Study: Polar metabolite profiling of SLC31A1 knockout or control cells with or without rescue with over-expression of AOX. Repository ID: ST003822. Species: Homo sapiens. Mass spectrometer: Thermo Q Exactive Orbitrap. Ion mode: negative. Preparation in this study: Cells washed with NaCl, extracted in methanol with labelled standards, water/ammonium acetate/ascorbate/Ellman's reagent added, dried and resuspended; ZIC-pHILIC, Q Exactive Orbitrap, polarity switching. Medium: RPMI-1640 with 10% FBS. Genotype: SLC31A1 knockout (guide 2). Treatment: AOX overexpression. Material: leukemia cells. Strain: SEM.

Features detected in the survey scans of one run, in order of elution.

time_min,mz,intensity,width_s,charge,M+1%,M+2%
12.90,215.997,8.5e4,19,-,-,-
12.93,349.042,2.6e5,40,-,-,-
12.93,210.986,1.4e5,17,-,-,-
12.93,139.004,1.1e5,48,-,-,-
12.95,73.029,1.9e5,26,-,-,-
12.95,379.016,1.0e5,12,-,-,-
12.95,124.988,9.8e4,17,-,-,-
12.95,391.032,8.2e4,40,-,-,-
12.95,593.102,7.2e4,31,1,29,-
12.98,591.085,8.7e4,27,-,-,-
13.03,365.037,1.3e5,23,-,-,-
13.05,307.031,5.3e5,15,1,11,-
13.05,659.094,1.9e5,12,1,24,-
13.05,292.978,1.5e5,20,1,8,-
13.05,129.092,8.8e4,342,-,-,-
13.05,154.004,7.1e4,14,-,-,-
13.08,148.986,6.8e4,25,-,-,-
13.10,293.052,1.2e5,23,-,-,-
13.11,140.983,1.3e5,17,-,-,-
13.11,146.018,1.1e5,188,-,-,-
13.11,317.016,7.6e4,32,-,-,-
13.11,125.996,7.1e4,17,-,-,-
13.13,99.009,7.9e5,165,1,5,-
13.13,367.053,2.6e5,27,1,17,-
13.13,72.993,1.3e5,25,-,-,-
13.13,370.956,1.0e5,25,-,-,-
13.18,343.031,1.2e5,20,1,19,-
13.20,319.031,5.4e5,22,1,14,-
13.21,419.047,5.0e5,22,1,18,-
13.21,387.058,2.2e5,18,1,21,-
13.26,265.020,9.4e4,17,-,-,-
13.29,487.073,1.1e5,19,1,25,-
13.29,99.020,7.9e4,347,-,-,-
13.31,373.042,2.4e5,20,1,18,-
13.31,467.069,8.4e4,54,1,13,-
13.31,635.094,8.0e4,14,1,30,-
13.31,240.052,4.4e5,12,1,13,-
13.31,289.020,3.7e5,15,-,-,-
13.31,110.025,3.0e5,254,-,-,-
13.31,345.059,1.4e5,12,1,23,-
13.31,364.027,9.2e4,14,-,-,-
13.34,216.052,2.2e5,12,-,-,-
13.34,159.528,1.8e5,14,-,-,-
13.34,146.046,9.0e4,31,-,-,-
13.34,663.117,7.3e4,8,1,25,-
13.34,172.062,7.2e4,15,-,-,-
13.34,424.036,6.8e4,9,1,43,-
13.36,257.031,1.9e5,26,-,-,-
13.36,342.045,4.6e5,14,1,12,-
13.38,355.053,1.1e5,12,-,-,-
13.39,437.058,2.0e5,17,-,-,-
13.39,286.021,8.0e4,14,1,8,-
13.44,275.041,1.4e6,17,1,11,2
13.44,197.010,2.8e5,36,-,-,-
13.44,479.069,2.3e5,41,1,20,-
13.46,424.056,7.6e4,18,-,-,-
13.47,227.020,2.4e5,32,1,11,-
13.47,433.063,2.0e5,66,-,-,-
13.51,331.031,3.6e5,76,1,14,-
13.52,435.079,2.5e5,69,1,16,3
13.52,273.025,2.1e5,22,1,10,-
13.57,135.030,1.5e6,67,-,-,-
13.57,80.965,7.1e5,97,-,-,-
13.59,259.010,1.9e5,17,1,12,-
13.59,349.031,9.2e4,23,-,-,-
13.67,370.042,7.3e4,20,-,-,-
13.67,393.032,1.3e5,17,-,-,-
13.67,445.063,1.2e5,26,-,-,-
13.67,153.113,7.7e4,26,-,-,-
13.70,285.026,2.0e5,19,1,13,-
13.75,395.048,9.2e4,17,-,-,-
13.78,336.058,7.0e4,12,-,-,-
13.80,271.010,1.7e5,15,-,-,-
13.80,135.945,1.1e5,288,-,-,-
13.80,463.074,8.1e4,51,-,-,-
13.85,359.063,1.1e5,27,-,-,-
13.90,541.068,1.2e5,15,1,22,-
13.95,276.045,7.1e4,14,1,31,-
13.98,111.009,6.8e5,84,-,-,-
14.06,254.982,1.5e5,14,-,-,-
14.08,131.083,5.2e5,23,-,-,-
14.08,214.000,2.3e5,87,-,-,-
14.08,235.079,7.9e4,22,-,-,-
14.11,195.087,2.5e5,28,-,-,-
14.11,170.010,8.6e4,130,-,-,-
14.14,205.095,8.0e4,26,-,-,-
14.16,183.113,7.7e5,23,-,-,-
14.16,116.929,3.0e5,71,-,-,-
14.19,138.094,1.3e5,25,-,-,-
14.19,178.060,1.2e5,26,-,-,-
14.42,272.883,6.7e4,62,-,-,-
14.52,194.906,2.7e5,109,-,-,-
14.52,373.042,1.2e5,14,-,-,-
14.58,80.965,6.8e5,14,-,-,-
14.58,258.921,2.0e5,228,-,-,-
14.58,507.063,1.2e5,34,-,-,-
14.60,254.982,1.0e5,14,-,-,-
14.60,128.035,7.7e5,123,-,-,-
14.63,213.982,2.6e5,25,-,-,-
14.65,366.971,6.8e4,25,-,-,-
14.65,413.960,7.1e4,20,-,-,-
14.73,89.024,6.9e5,42,-,-,-
14.73,322.981,8.3e4,23,-,-,-
14.76,80.965,6.1e5,16,-,-,-
14.76,117.019,4.7e5,31,-,-,-
14.76,444.948,1.2e5,17,1,18,-
14.83,91.022,4.3e5,5,-,-,-
14.83,275.041,1.6e5,13,-,-,-
14.83,417.068,1.5e5,98,-,-,-
14.86,238.892,7.4e4,19,-,-,-
14.89,377.037,6.8e4,16,-,-,-
14.96,289.057,7.2e4,12,-,-,-
14.98,503.049,1.1e5,13,-,-,-
15.02,382.966,7.7e4,23,-,-,-
15.04,80.965,5.6e5,8,-,-,-
15.07,121.030,3.8e5,31,-,-,-
15.09,135.030,1.2e6,12,-,-,-
15.09,141.002,1.7e5,14,-,-,-
15.09,228.999,1.4e5,11,-,-,-
15.09,335.008,1.2e5,20,1,11,-
15.12,91.022,4.2e5,17,-,-,-
15.14,479.069,1.1e5,40,1,22,-
15.20,91.022,4.5e5,36,-,-,-
15.22,198.955,1.3e5,268,-,-,-
15.25,80.965,6.0e5,19,-,-,-
15.38,99.009,5.4e5,39,1,5,-
15.38,117.019,4.4e5,17,-,-,-
15.48,80.965,5.6e5,6,-,-,-
15.53,121.030,3.8e5,12,-,-,-
15.53,363.978,1.0e5,20,-,-,-
15.56,80.965,5.8e5,6,-,-,-
15.56,99.009,4.7e5,6,-,-,-
15.58,89.024,6.1e5,42,-,-,-
15.69,80.965,6.0e5,8,-,-,-
15.69,121.030,3.7e5,6,-,-,-
15.81,381.988,7.4e4,20,-,-,-
15.84,117.019,4.2e5,6,-,-,-
15.84,91.022,4.2e5,9,-,-,-
15.84,121.030,3.8e5,14,-,-,-
15.87,111.009,5.2e5,20,-,-,-
15.90,80.965,6.0e5,14,-,-,-
15.90,406.903,1.4e5,175,-,-,-
15.92,117.019,4.2e5,6,-,-,-
15.95,298.914,8.4e4,188,-,-,-
16.00,111.009,5.5e5,16,-,-,-
16.05,80.965,5.7e5,16,-,-,-
16.08,91.022,4.4e5,26,1,4,-
16.08,154.948,2.9e5,207,-,-,-
16.08,533.059,6.9e4,22,-,-,-
16.13,117.019,4.1e5,5,-,-,-
16.21,173.958,7.7e4,180,-,-,-
16.23,172.958,7.7e5,219,-,-,-
16.23,232.925,1.2e5,130,-,-,-
16.26,111.009,5.1e5,8,-,-,-
16.31,89.024,5.8e5,9,-,-,-
16.36,117.019,4.1e5,20,-,-,-
16.36,121.030,3.6e5,8,-,-,-
16.38,357.011,8.2e4,15,1,14,-
16.46,89.025,5.8e5,8,-,-,-
16.46,80.965,5.4e5,14,-,-,-
16.49,121.030,3.8e5,9,-,-,-
16.52,111.009,4.9e5,26,-,-,-
16.54,328.926,2.2e5,171,-,-,-
16.59,91.022,4.5e5,6,-,-,-
16.62,237.125,1.1e5,336,-,-,-
16.67,89.024,6.1e5,6,-,-,-
16.67,99.009,5.0e5,33,-,-,-
16.67,91.022,4.6e5,5,-,-,-
16.67,121.030,3.9e5,11,-,-,-
16.70,80.965,5.9e5,14,-,-,-
16.72,127.004,3.8e5,14,-,-,-
16.78,89.024,5.7e5,6,-,-,-
16.80,80.965,5.5e5,11,-,-,-
16.80,91.022,4.0e5,5,-,-,-
16.88,89.025,5.3e5,8,-,-,-
16.90,121.030,3.5e5,8,-,-,-
16.96,80.965,5.8e5,9,-,-,-
16.98,250.948,1.8e5,150,-,-,-
16.98,320.896,7.4e4,121,-,-,-
17.06,121.030,3.7e5,11,-,-,-
17.14,140.966,7.0e4,149,-,-,-
17.16,89.025,5.7e5,19,-,-,-
17.16,111.009,4.5e5,47,-,-,-
17.21,314.887,9.5e4,138,-,-,-
17.21,365.994,7.4e4,23,-,-,-
17.22,94.993,2.6e5,16,-,-,-
17.24,172.971,1.3e5,149,-,-,-
17.27,128.035,7.2e5,77,-,-,-
17.29,99.009,4.8e5,23,1,5,-
17.29,117.019,4.0e5,16,-,-,-
17.31,254.919,1.0e5,73,-,-,-
17.32,121.030,3.7e5,16,-,-,-
17.35,89.024,5.7e5,9,-,-,-
17.45,154.960,1.0e5,138,-,-,-
17.45,204.914,9.5e4,67,-,-,-
17.45,180.958,9.4e4,132,-,-,-
17.48,99.009,3.6e5,6,-,-,-
17.48,376.861,7.1e4,23,-,-,-
17.50,244.906,9.5e4,39,-,-,-
17.50,246.930,8.0e4,41,1,16,-
17.50,162.960,1.1e6,9,-,-,-
17.50,310.878,8.8e4,11,-,-,-
17.52,350.871,7.8e4,8,-,-,-
17.53,94.993,2.7e5,29,-,-,-
17.53,416.843,7.6e4,8,-,-,-
17.55,135.030,1.1e6,11,-,-,-
17.58,89.024,6.0e5,129,-,-,-
17.60,121.030,3.8e5,131,-,-,-
17.63,127.004,4.1e5,48,-,-,-
17.63,120.972,9.4e4,108,-,-,-
17.63,706.785,7.1e4,8,-,-,-
17.65,80.965,5.3e5,93,-,-,-
17.73,162.952,3.4e5,10,-,-,-
17.73,140.934,1.7e5,7,-,-,-
17.73,91.639,1.5e5,6,-,-,-
17.73,200.958,1.3e5,13,-,-,-
17.73,173.082,6.9e4,24,-,-,-
17.75,226.018,1.4e6,69,1,13,-
17.75,99.009,4.6e5,123,-,-,-
17.75,294.919,2.3e5,25,-,-,-
17.75,157.087,1.5e5,347,-,-,-
17.75,103.028,1.2e5,4,-,-,-
17.75,866.725,1.1e5,6,-,-,-
17.75,932.699,1.1e5,6,-,-,-
17.75,439.863,6.7e4,6,-,-,-
17.78,180.926,4.8e5,28,-,-,-
17.78,115.004,2.1e5,13,-,-,-
17.78,182.923,1.8e5,9,-,-,-
17.78,98.025,1.6e5,9,-,-,-
17.78,101.989,1.5e5,9,-,-,-
17.78,188.956,1.2e5,7,-,-,-
17.78,229.022,1.1e5,6,-,-,-
17.78,228.837,1.0e5,4,-,-,-
17.78,230.927,9.7e4,4,-,-,-
17.78,600.817,9.3e4,3,-,-,-
17.78,70.313,6.7e4,6,-,-,-
17.80,334.929,1.6e5,26,-,-,-
17.80,163.015,1.9e5,13,-,-,-
17.80,412.887,7.3e4,9,-,-,-
17.83,465.856,9.5e5,23,-,-,-
17.83,162.953,6.1e5,13,-,-,-
17.83,375.923,5.4e5,24,-,-,-
17.83,468.856,4.6e5,24,-,-,-
17.83,246.898,3.7e5,26,-,-,-
17.83,99.006,3.5e5,31,-,-,-
17.83,91.639,3.1e5,6,-,-,-
17.83,944.028,3.1e5,7,-,-,-
17.83,489.853,2.5e5,20,-,-,-
17.83,188.931,2.5e5,22,-,-,-
17.83,898.711,2.0e5,6,-,-,-
17.83,122.025,2.0e5,19,-,-,-
17.83,832.746,2.0e5,6,-,-,-
17.83,270.961,1.9e5,4,-,-,-
17.83,360.895,1.8e5,19,-,-,-
17.83,229.026,1.6e5,28,-,-,-
17.83,205.974,1.5e5,12,-,-,-
17.83,220.919,1.5e5,3,-,-,-
17.83,288.888,1.2e5,23,-,-,-
17.83,123.004,1.2e5,13,-,-,-
17.83,611.815,1.1e5,15,-,-,-
17.83,349.390,9.9e4,3,-,-,-
17.83,242.945,9.9e4,7,-,-,-
17.83,262.919,8.6e4,8,-,-,-
17.83,614.303,8.3e4,6,-,-,-
17.83,350.929,8.2e4,19,-,-,-
17.83,228.970,7.3e4,6,-,-,-
17.85,877.714,1.1e6,22,-,-,-
17.85,950.694,6.7e5,22,-,-,-
17.85,547.828,6.4e5,22,-,-,-
17.85,129.019,6.4e5,58,-,-,-
17.85,228.920,5.6e5,28,-,-,-
17.85,653.799,4.8e5,10,-,-,-
17.85,505.848,4.6e5,23,-,-,-
17.85,228.941,4.3e5,28,-,-,-
17.85,123.971,4.0e5,32,-,-,-
17.85,334.876,3.2e5,28,-,-,-
17.85,673.800,3.2e5,15,-,-,-
17.85,270.962,2.9e5,18,-,-,-
17.85,779.765,2.5e5,13,-,-,-
17.85,449.862,2.1e5,19,-,-,-
17.85,803.074,1.9e5,12,-,-,-
17.85,138.999,1.8e5,15,-,-,-
17.85,103.413,1.6e5,7,-,-,-
17.85,306.922,1.6e5,33,-,-,-
17.85,966.017,1.4e5,7,-,-,-
17.85,76.200,1.3e5,10,-,-,-
17.85,441.895,1.1e5,20,-,-,-
17.85,401.085,8.3e4,22,-,-,-
17.85,284.958,7.9e4,8,-,-,-
17.85,72.535,7.2e4,7,-,-,-
17.87,666.283,5.4e5,18,-,-,-
17.87,588.837,5.0e5,23,-,-,-
17.87,560.318,4.2e5,18,-,-,-
17.87,392.856,2.7e5,18,-,-,-
17.87,646.792,1.8e5,15,-,-,-
17.87,590.816,1.3e5,19,-,-,-
17.88,401.370,1.5e6,22,1,13,-
17.88,140.978,1.5e6,34,-,-,-
17.88,522.863,7.1e5,23,-,-,-
17.88,147.963,6.6e5,32,-,-,-
17.88,162.966,5.9e5,32,-,-,-
17.88,767.419,5.2e5,19,-,-,-
17.88,286.891,3.8e5,25,-,-,-
17.88,739.763,3.6e5,19,-,-,-
17.88,294.887,3.2e5,25,-,-,-
17.88,633.798,3.0e5,18,-,-,-
17.88,211.953,2.3e5,20,-,-,-
17.88,79.865,2.3e5,10,-,-,-
17.88,335.931,1.5e5,15,-,-,-
17.88,377.910,1.3e5,25,-,-,-
17.88,587.853,1.2e5,13,-,-,-
17.88,166.015,1.2e5,6,-,-,-
17.88,256.237,8.4e4,7,-,-,-
17.88,481.858,8.4e4,9,-,-,-
17.88,248.895,7.4e4,13,-,-,-
17.89,315.402,2.4e5,15,-,-,-
17.89,698.277,2.0e5,13,-,-,-
17.89,694.805,1.9e5,13,-,-,-
17.89,527.331,1.2e5,13,-,-,-
17.89,294.932,1.1e5,28,-,-,-
17.89,586.819,8.5e4,10,-,-,-
17.90,844.729,1.5e6,22,-,-,-
17.90,256.927,1.4e6,24,-,-,-
17.90,227.948,1.4e6,26,1,10,-
17.90,164.978,1.1e6,35,-,-,-
17.90,164.964,1.0e6,32,-,-,-
17.90,719.768,7.3e5,23,-,-,-
17.90,838.063,6.1e5,26,-,-,-
17.90,860.054,5.3e5,23,-,-,-
17.90,237.932,4.9e5,18,-,-,-
17.90,931.698,4.7e5,22,1,40,-
17.90,150.963,4.6e5,28,-,-,-
17.90,696.775,4.5e5,10,-,-,-
17.90,244.963,4.4e5,26,-,-,-
17.90,481.888,4.1e5,23,-,-,-
17.90,759.766,3.8e5,19,-,-,-
17.90,352.863,3.2e5,22,-,-,-
17.90,116.963,2.3e5,16,-,-,-
17.90,297.915,2.0e5,9,-,-,-
17.90,286.974,1.7e5,8,-,-,-
17.90,73.978,1.6e5,7,-,-,-
17.90,458.827,1.5e5,23,-,-,-
17.90,699.777,1.5e5,9,-,-,-
17.90,383.890,1.4e5,18,-,-,-
17.90,229.022,1.4e5,10,-,-,-
17.90,199.955,1.4e5,10,-,-,-
17.90,83.726,1.4e5,21,-,-,-
17.90,478.858,1.3e5,12,-,-,-
17.90,305.920,1.1e5,14,-,-,-
17.90,185.112,1.0e5,6,-,-,-
17.90,351.962,9.9e4,20,-,-,-
17.90,363.888,9.8e4,9,-,-,-
17.90,411.885,7.6e4,8,-,-,-
17.90,392.939,7.4e4,6,-,-,-
17.92,442.866,6.8e5,23,-,-,-
17.92,683.444,4.6e5,16,-,-,-
17.92,508.837,4.4e5,25,-,-,-
17.92,560.819,3.0e5,18,-,-,-
17.92,400.924,2.5e5,23,-,-,-
17.92,620.816,2.2e5,18,-,-,-
17.92,228.956,1.6e5,31,-,-,-
17.92,697.110,1.1e5,4,-,-,-
17.92,96.988,1.4e6,37,-,-,-
17.92,190.955,1.3e6,29,-,-,-
17.92,908.712,1.3e6,23,-,-,-
17.92,272.922,1.2e6,29,-,-,-
17.92,480.853,8.8e5,23,-,-,-
17.92,171.961,8.0e5,32,-,-,-
17.92,124.002,6.3e5,22,-,-,-
17.92,732.095,5.8e5,12,-,-,-
17.92,739.262,5.6e5,19,-,-,-
17.92,306.985,5.3e5,3,-,-,-
17.92,792.247,4.5e5,15,2,63,-
17.92,91.639,3.7e5,18,-,-,-
17.92,726.780,3.6e5,15,-,-,-
17.92,124.972,3.5e5,32,-,-,-
17.92,692.786,2.9e5,18,-,-,-
17.92,335.399,2.6e5,3,-,-,-
17.92,156.955,2.6e5,26,-,-,-
17.92,454.352,2.4e5,7,-,-,-
17.92,84.991,2.1e5,23,-,-,-
17.92,645.293,1.9e5,16,-,-,-
17.92,840.764,1.6e5,16,-,-,-
17.92,199.171,1.5e5,10,-,-,-
17.92,498.819,1.3e5,19,-,-,-
17.92,268.974,1.2e5,19,-,-,-
17.92,555.827,1.1e5,16,-,-,-
17.92,229.966,1.0e5,15,-,-,-
17.94,453.851,1.2e6,22,-,-,-
17.94,343.897,5.6e5,25,-,-,-
17.94,613.302,4.5e5,22,-,-,-
17.94,408.884,3.7e5,21,-,-,-
17.94,567.832,2.5e5,20,-,-,-
17.94,683.779,1.5e5,22,-,-,-
17.94,600.818,1.3e5,13,-,-,-
17.95,579.812,1.6e6,19,1,13,-
17.95,184.968,1.5e6,34,-,-,-
17.95,482.871,1.3e6,24,1,12,-
17.95,277.925,1.3e6,23,-,-,-
17.95,312.915,1.2e6,19,-,-,-
